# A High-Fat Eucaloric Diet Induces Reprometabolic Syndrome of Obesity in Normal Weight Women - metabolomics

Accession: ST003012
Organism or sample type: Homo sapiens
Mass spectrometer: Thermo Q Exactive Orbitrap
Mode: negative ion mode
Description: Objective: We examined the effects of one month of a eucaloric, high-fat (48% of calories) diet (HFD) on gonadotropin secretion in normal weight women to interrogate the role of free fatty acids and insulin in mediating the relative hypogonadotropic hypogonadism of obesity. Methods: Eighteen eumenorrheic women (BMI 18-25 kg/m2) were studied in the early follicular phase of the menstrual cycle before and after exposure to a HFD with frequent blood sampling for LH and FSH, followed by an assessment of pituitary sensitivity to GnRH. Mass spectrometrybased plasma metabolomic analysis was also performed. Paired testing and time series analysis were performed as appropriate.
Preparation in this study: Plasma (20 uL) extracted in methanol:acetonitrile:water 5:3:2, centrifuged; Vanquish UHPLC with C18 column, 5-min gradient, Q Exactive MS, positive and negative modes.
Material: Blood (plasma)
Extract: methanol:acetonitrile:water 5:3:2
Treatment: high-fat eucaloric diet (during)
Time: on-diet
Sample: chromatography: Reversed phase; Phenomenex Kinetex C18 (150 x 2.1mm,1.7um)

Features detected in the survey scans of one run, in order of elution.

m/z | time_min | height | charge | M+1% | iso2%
176.894 | 4.30 | 1.7e4 | - | - | -
278.836 | 4.31 | 1.8e4 | - | - | -
186.887 | 4.31 | 1.7e4 | - | - | -
195.052 | 4.32 | 2.3e4 | - | - | -
199.850 | 4.32 | 2.1e4 | - | - | -
83.026 | 4.32 | 1.5e4 | - | - | -
123.030 | 4.32 | 2.5e4 | - | - | -
190.928 | 4.32 | 2.2e4 | - | - | -
116.941 | 4.32 | 1.6e4 | - | - | -
115.943 | 4.32 | 1.5e4 | - | - | -
236.870 | 4.33 | 1.3e5 | - | - | -
116.948 | 4.33 | 1.8e4 | - | - | -
200.067 | 4.33 | 1.8e4 | - | - | -
254.865 | 4.33 | 2.5e4 | - | - | -
183.052 | 4.33 | 1.6e4 | - | - | -
158.056 | 4.33 | 1.5e4 | - | - | -
96.976 | 4.34 | 8.1e4 | - | - | -
162.030 | 4.34 | 3.7e4 | - | - | -
121.003 | 4.34 | 2.8e4 | - | - | -
199.919 | 4.34 | 1.7e4 | - | - | -
138.909 | 4.34 | 1.6e4 | - | - | -
140.939 | 4.34 | 1.6e4 | - | - | -
137.071 | 4.34 | 1.4e4 | - | - | -
145.086 | 4.34 | 1.2e4 | - | - | -
96.027 | 4.35 | 1.8e4 | - | - | -
221.121 | 4.35 | 1.7e4 | - | - | -
156.004 | 4.35 | 1.5e4 | - | - | -
290.894 | 4.35 | 1.5e4 | - | - | -
117.066 | 4.35 | 1.4e4 | - | - | -
253.866 | 4.36 | 2.6e4 | - | - | -
155.056 | 4.36 | 1.3e4 | - | - | -
117.931 | 4.38 | 1.5e4 | - | - | -
201.904 | 4.40 | 1.2e4 | - | - | -
151.025 | 4.41 | 1.0e4 | - | - | -
256.866 | 4.42 | 4.0e4 | - | - | -
250.867 | 4.42 | 2.3e4 | - | - | -
125.071 | 4.42 | 1.3e4 | - | - | -
176.057 | 4.42 | 1.3e4 | - | - | -
129.018 | 4.42 | 1.2e4 | - | - | -
147.040 | 4.42 | 1.0e4 | - | - | -
172.949 | 4.42 | 1.0e4 | - | - | -
124.059 | 4.42 | 1.0e4 | - | - | -
88.039 | 4.42 | 1.0e4 | - | - | -
235.872 | 4.42 | 9.9e3 | - | - | -
134.896 | 4.42 | 1.9e4 | - | - | -
266.862 | 4.42 | 1.6e4 | - | - | -
258.868 | 4.42 | 1.5e4 | - | - | -
221.121 | 4.42 | 1.4e4 | - | - | -
130.928 | 4.42 | 1.1e4 | - | - | -
172.964 | 4.43 | 1.3e4 | - | - | -
99.044 | 4.43 | 1.1e4 | - | - | -
192.041 | 4.43 | 1.0e4 | - | - | -
400.763 | 4.44 | 1.0e4 | - | - | -
198.905 | 4.45 | 1.1e4 | - | - | -
135.038 | 4.45 | 8.7e3 | - | - | -
184.036 | 4.46 | 1.4e4 | - | - | -
146.045 | 4.46 | 1.4e4 | - | - | -
124.003 | 4.47 | 1.4e4 | - | - | -
137.966 | 4.47 | 8.8e3 | - | - | -
171.019 | 4.49 | 9.1e3 | - | - | -
242.867 | 4.49 | 8.8e3 | - | - | -
92.006 | 4.50 | 1.4e4 | - | - | -
117.066 | 4.50 | 1.2e4 | - | - | -
112.022 | 4.50 | 1.1e4 | - | - | -
149.054 | 4.50 | 1.0e4 | - | - | -
152.970 | 4.50 | 1.3e4 | - | - | -
183.040 | 4.50 | 1.1e4 | - | - | -
264.952 | 4.50 | 9.5e3 | - | - | -
137.071 | 4.50 | 8.8e3 | - | - | -
172.965 | 4.52 | 1.3e4 | - | - | -
292.946 | 4.52 | 1.2e4 | - | - | -
151.025 | 4.52 | 1.1e4 | - | - | -
125.023 | 4.52 | 1.0e4 | - | - | -
127.075 | 4.52 | 1.0e4 | - | - | -
141.091 | 4.52 | 9.2e3 | - | - | -
150.001 | 4.55 | 1.1e4 | - | - | -
242.930 | 4.55 | 9.5e3 | - | - | -
272.861 | 4.55 | 2.8e4 | - | - | -
115.002 | 4.55 | 2.0e4 | - | - | -
269.861 | 4.55 | 1.8e4 | - | - | -
173.081 | 4.55 | 1.3e4 | - | - | -
117.003 | 4.55 | 1.3e4 | - | - | -
77.968 | 4.55 | 1.2e4 | - | - | -
172.964 | 4.55 | 1.2e4 | - | - | -
268.861 | 4.55 | 1.2e4 | - | - | -
269.983 | 4.55 | 1.1e4 | - | - | -
139.943 | 4.55 | 1.1e4 | - | - | -
147.040 | 4.55 | 1.1e4 | - | - | -
115.943 | 4.55 | 1.1e4 | - | - | -
115.998 | 4.55 | 1.1e4 | - | - | -
125.928 | 4.55 | 1.1e4 | - | - | -
135.044 | 4.55 | 9.5e3 | - | - | -
155.070 | 4.55 | 9.3e3 | - | - | -
254.949 | 4.55 | 9.1e3 | - | - | -
256.919 | 4.56 | 1.1e4 | - | - | -
164.082 | 4.56 | 1.1e4 | - | - | -
274.863 | 4.56 | 9.7e3 | - | - | -
85.011 | 4.56 | 8.6e3 | - | - | -
90.026 | 4.57 | 1.1e4 | - | - | -
117.931 | 4.57 | 1.0e4 | - | - | -
